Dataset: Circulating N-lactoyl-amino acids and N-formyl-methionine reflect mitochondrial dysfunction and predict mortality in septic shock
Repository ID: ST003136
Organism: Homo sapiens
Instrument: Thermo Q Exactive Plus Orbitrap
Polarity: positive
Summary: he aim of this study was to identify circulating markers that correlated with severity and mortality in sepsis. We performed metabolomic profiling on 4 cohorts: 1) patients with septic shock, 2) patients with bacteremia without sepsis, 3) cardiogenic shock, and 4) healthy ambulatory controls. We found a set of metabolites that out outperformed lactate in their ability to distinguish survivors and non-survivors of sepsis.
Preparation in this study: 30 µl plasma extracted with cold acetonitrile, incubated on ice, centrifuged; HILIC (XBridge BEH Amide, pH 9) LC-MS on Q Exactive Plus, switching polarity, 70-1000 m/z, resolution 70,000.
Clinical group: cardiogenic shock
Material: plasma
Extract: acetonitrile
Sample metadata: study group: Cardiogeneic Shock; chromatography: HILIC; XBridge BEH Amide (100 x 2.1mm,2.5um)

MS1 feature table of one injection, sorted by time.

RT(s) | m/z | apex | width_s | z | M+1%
292 | 98.035 | 1.8e5 | 10 | - | -
292 | 147.076 | 1.8e5 | 12 | - | -
292 | 159.113 | 1.4e5 | 13 | - | -
292 | 131.089 | 1.3e5 | 7 | - | -
292 | 126.016 | 1.3e5 | 5 | - | -
292 | 162.050 | 1.2e5 | 7 | - | -
292 | 218.150 | 1.1e5 | 6 | - | -
292 | 134.081 | 1.1e5 | 8 | - | -
292 | 337.142 | 1.0e5 | 14 | - | -
292 | 157.134 | 9.8e4 | 7 | - | -
292 | 170.079 | 9.6e4 | 7 | - | -
292 | 307.096 | 8.8e4 | 7 | - | -
292 | 315.127 | 8.4e4 | 6 | - | -
292 | 93.210 | 7.8e4 | 10 | - | -
292 | 123.084 | 7.2e4 | 12 | - | -
292 | 319.062 | 7.0e4 | 5 | - | -
292 | 191.103 | 6.1e4 | 7 | - | -
292 | 120.011 | 6.0e4 | 10 | - | -
292 | 240.123 | 5.3e4 | 5 | - | -
292 | 277.089 | 5.3e4 | 5 | - | -
292 | 189.100 | 5.3e4 | 5 | - | -
292 | 260.053 | 5.2e4 | 12 | - | -
292 | 145.061 | 4.9e4 | 8 | - | -
292 | 408.179 | 4.8e4 | 14 | - | -
292 | 117.391 | 4.8e4 | 8 | - | -
292 | 73.088 | 4.6e4 | 7 | - | -
292 | 93.021 | 4.6e4 | 14 | - | -
292 | 187.126 | 3.8e4 | 7 | - | -
294 | 243.101 | 7.5e5 | 6 | - | -
294 | 212.103 | 5.9e5 | 6 | - | -
294 | 228.098 | 5.4e5 | 6 | - | -
294 | 104.082 | 4.2e5 | 7 | - | -
294 | 968.976 | 3.6e5 | 5 | 1 | 26
294 | 398.033 | 2.8e5 | 7 | - | -
294 | 523.048 | 2.7e5 | 7 | - | -
294 | 493.130 | 2.0e5 | 4 | - | -
294 | 273.018 | 1.6e5 | 14 | - | -
294 | 683.459 | 1.5e5 | 6 | - | -
294 | 315.105 | 1.5e5 | 6 | - | -
294 | 120.102 | 1.3e5 | 7 | - | -
294 | 115.061 | 1.2e5 | 10 | - | -
294 | 73.078 | 1.1e5 | 6 | - | -
294 | 984.859 | 1.1e5 | 7 | - | -
294 | 224.095 | 8.0e4 | 12 | - | -
294 | 96.081 | 5.2e4 | 5 | - | -
294 | 795.058 | 5.2e4 | 5 | - | -
294 | 113.060 | 5.0e4 | 7 | - | -
295 | 130.050 | 6.5e5 | 7 | - | -
295 | 251.036 | 6.0e5 | 6 | - | -
295 | 145.134 | 4.6e5 | 7 | - | -
295 | 108.011 | 4.3e5 | 7 | - | -
295 | 167.048 | 3.9e5 | 6 | - | -
295 | 978.947 | 3.8e5 | 8 | 1 | 27
295 | 158.081 | 3.5e5 | 5 | - | -
295 | 93.211 | 3.4e5 | 5 | - | -
295 | 131.081 | 3.1e5 | 6 | - | -
295 | 127.021 | 2.8e5 | 7 | - | -
295 | 143.049 | 2.5e5 | 7 | - | -
295 | 218.092 | 2.1e5 | 8 | - | -
295 | 773.077 | 2.0e5 | 5 | - | -
295 | 99.067 | 1.8e5 | 10 | - | -
295 | 104.328 | 1.6e5 | 6 | - | -
295 | 127.019 | 1.3e5 | 6 | - | -
295 | 745.966 | 9.1e4 | 5 | - | -
295 | 501.066 | 8.2e4 | 5 | - | -
295 | 188.128 | 8.0e4 | 5 | - | -
295 | 376.051 | 7.6e4 | 5 | - | -
295 | 117.102 | 7.4e4 | 8 | - | -
295 | 176.092 | 7.3e4 | 5 | - | -
295 | 128.107 | 7.1e4 | 14 | - | -
295 | 956.921 | 6.7e4 | 10 | - | -
295 | 253.032 | 5.8e4 | 5 | - | -
295 | 188.092 | 5.0e4 | 13 | - | -
295 | 119.086 | 4.8e4 | 11 | - | -
295 | 113.071 | 4.0e4 | 16 | - | -
295 | 148.060 | 3.9e4 | 7 | - | -
295 | 290.269 | 3.5e4 | 11 | - | -
295 | 122.071 | 3.3e4 | 8 | - | -
296 | 85.028 | 6.5e5 | 5 | - | -
296 | 184.090 | 5.1e5 | 6 | - | -
296 | 198.073 | 1.4e5 | 4 | - | -
297 | 244.111 | 4.8e5 | 6 | - | -
297 | 194.048 | 2.8e5 | 7 | - | -
297 | 381.105 | 2.2e5 | 6 | - | -
297 | 397.080 | 1.2e5 | 7 | - | -
297 | 216.030 | 1.2e5 | 12 | - | -
297 | 279.084 | 9.9e4 | 5 | - | -
297 | 970.886 | 8.0e4 | 8 | - | -
297 | 123.055 | 5.8e4 | 17 | - | -
298 | 205.121 | 6.9e5 | 6 | - | -
298 | 188.176 | 5.2e5 | 38 | - | -
298 | 70.065 | 4.7e5 | 7 | - | -
298 | 208.140 | 3.8e5 | 6 | - | -
298 | 316.136 | 3.4e5 | 12 | - | -
298 | 990.866 | 3.3e5 | 11 | - | -
298 | 294.154 | 3.0e5 | 7 | - | -
298 | 242.079 | 1.5e5 | 8 | - | -
298 | 210.160 | 1.4e5 | 5 | - | -
298 | 420.015 | 1.3e5 | 10 | - | -
298 | 295.000 | 1.1e5 | 8 | - | -
